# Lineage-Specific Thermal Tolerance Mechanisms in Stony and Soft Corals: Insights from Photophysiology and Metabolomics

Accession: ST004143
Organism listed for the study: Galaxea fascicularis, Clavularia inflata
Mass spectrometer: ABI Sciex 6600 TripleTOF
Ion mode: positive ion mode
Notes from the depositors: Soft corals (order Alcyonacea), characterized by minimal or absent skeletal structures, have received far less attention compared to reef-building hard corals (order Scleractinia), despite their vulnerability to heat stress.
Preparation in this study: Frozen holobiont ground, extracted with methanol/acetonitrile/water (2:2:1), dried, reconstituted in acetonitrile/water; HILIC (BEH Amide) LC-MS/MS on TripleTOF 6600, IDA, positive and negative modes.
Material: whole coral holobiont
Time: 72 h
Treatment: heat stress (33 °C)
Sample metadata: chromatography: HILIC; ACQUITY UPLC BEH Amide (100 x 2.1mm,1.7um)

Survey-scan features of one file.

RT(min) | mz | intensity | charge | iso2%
3.15 | 305.719 | 1.7e6 | - | -
3.15 | 99.067 | 1.6e6 | - | -
3.15 | 101.035 | 1.6e6 | - | -
3.15 | 406.259 | 1.6e6 | 1 | -
3.15 | 269.108 | 1.3e6 | - | -
3.15 | 538.424 | 1.3e6 | - | -
3.15 | 114.091 | 1.2e6 | - | -
3.15 | 440.338 | 1.2e6 | 1 | -
3.15 | 175.050 | 8.0e5 | - | -
3.17 | 610.432 | 4.5e6 | 1 | -
3.17 | 542.325 | 2.3e6 | - | -
3.17 | 430.353 | 1.5e6 | - | -
3.17 | 127.073 | 1.4e6 | - | -
3.17 | 522.356 | 1.4e6 | - | -
3.17 | 438.321 | 1.4e6 | - | -
3.17 | 419.254 | 1.1e6 | - | -
3.17 | 151.098 | 8.7e5 | - | -
3.18 | 122.071 | 5.6e6 | - | -
3.18 | 124.087 | 5.2e6 | - | -
3.18 | 299.160 | 3.2e6 | - | -
3.18 | 524.408 | 3.0e6 | 1 | -
3.18 | 462.343 | 2.7e6 | - | -
3.18 | 480.332 | 1.8e6 | - | -
3.18 | 657.534 | 1.5e6 | 1 | -
3.18 | 532.510 | 1.5e6 | 1 | -
3.18 | 177.114 | 1.4e6 | - | -
3.18 | 81.045 | 1.2e6 | - | -
3.18 | 199.098 | 1.2e6 | - | -
3.18 | 166.098 | 9.5e5 | - | -
3.18 | 592.349 | 8.9e5 | - | -
3.19 | 110.071 | 5.5e6 | - | -
3.19 | 516.309 | 1.7e6 | - | -
3.19 | 166.072 | 1.7e6 | - | -
3.19 | 189.114 | 1.2e6 | - | -
3.19 | 140.093 | 1.1e6 | - | -
3.19 | 152.071 | 8.7e5 | - | -
3.20 | 431.338 | 1.2e7 | 1 | -
3.20 | 518.494 | 1.2e7 | 1 | 7
3.20 | 643.518 | 1.1e7 | 1 | 11
3.20 | 532.375 | 3.8e6 | 1 | -
3.20 | 496.341 | 3.5e6 | 1 | -
3.20 | 625.507 | 2.5e6 | 1 | -
3.20 | 592.383 | 2.4e6 | 1 | -
3.20 | 500.483 | 2.2e6 | 1 | -
3.20 | 73.076 | 1.4e6 | - | -
3.20 | 101.107 | 1.4e6 | - | -
3.20 | 216.124 | 1.4e6 | - | -
3.20 | 665.500 | 1.4e6 | - | -
3.20 | 629.502 | 1.3e6 | 1 | -
3.20 | 213.114 | 1.2e6 | - | -
3.20 | 201.114 | 1.1e6 | - | -
3.20 | 695.326 | 1.0e6 | - | -
3.20 | 165.088 | 1.0e6 | - | -
3.20 | 152.082 | 9.1e5 | - | -
3.20 | 188.118 | 8.4e5 | - | -
3.21 | 428.337 | 8.8e6 | 1 | -
3.21 | 416.337 | 6.8e6 | 1 | -
3.21 | 522.393 | 6.7e6 | 1 | -
3.21 | 111.067 | 3.9e6 | - | -
3.21 | 126.066 | 2.9e6 | - | -
3.21 | 200.093 | 1.5e6 | - | -
3.21 | 186.077 | 1.5e6 | - | -
3.21 | 504.478 | 1.5e6 | - | -
3.21 | 159.067 | 1.4e6 | - | -
3.21 | 185.082 | 1.4e6 | - | -
3.21 | 165.114 | 1.2e6 | - | -
3.21 | 610.360 | 1.0e6 | - | -
3.21 | 212.093 | 9.9e5 | - | -
3.21 | 180.113 | 9.7e5 | - | -
3.21 | 186.103 | 9.5e5 | - | -
3.21 | 162.066 | 9.3e5 | - | -
3.21 | 176.082 | 9.1e5 | - | -
3.21 | 225.088 | 9.1e5 | - | -
3.21 | 146.071 | 8.8e5 | - | -
3.21 | 238.109 | 8.7e5 | - | -
3.21 | 121.076 | 8.6e5 | - | -
3.21 | 177.088 | 8.1e5 | - | -
3.21 | 178.098 | 7.8e5 | - | -
3.22 | 180.102 | 6.6e6 | - | -
3.22 | 198.124 | 2.8e6 | - | -
3.22 | 175.079 | 1.3e6 | - | -
3.22 | 172.087 | 1.2e6 | - | -
3.22 | 361.274 | 1.0e6 | - | -
3.23 | 489.344 | 1.1e7 | 1 | -
3.23 | 582.401 | 7.4e6 | 1 | -
3.23 | 206.102 | 6.4e6 | - | -
3.23 | 628.443 | 4.2e6 | 1 | -
3.23 | 412.306 | 3.8e6 | 1 | -
3.23 | 508.377 | 1.2e6 | - | -
3.23 | 415.158 | 1.0e6 | - | -
3.23 | 244.118 | 8.3e5 | - | -
3.24 | 450.335 | 9.0e6 | 1 | -
3.24 | 414.322 | 3.9e6 | 1 | -
3.24 | 538.374 | 1.9e6 | 1 | -
3.24 | 157.134 | 9.3e5 | - | -
3.24 | 177.051 | 9.1e5 | - | -
3.25 | 432.324 | 3.6e6 | 1 | -
3.25 | 194.118 | 2.1e6 | - | -
3.25 | 480.309 | 1.9e6 | - | -
3.25 | 462.322 | 1.2e6 | - | -
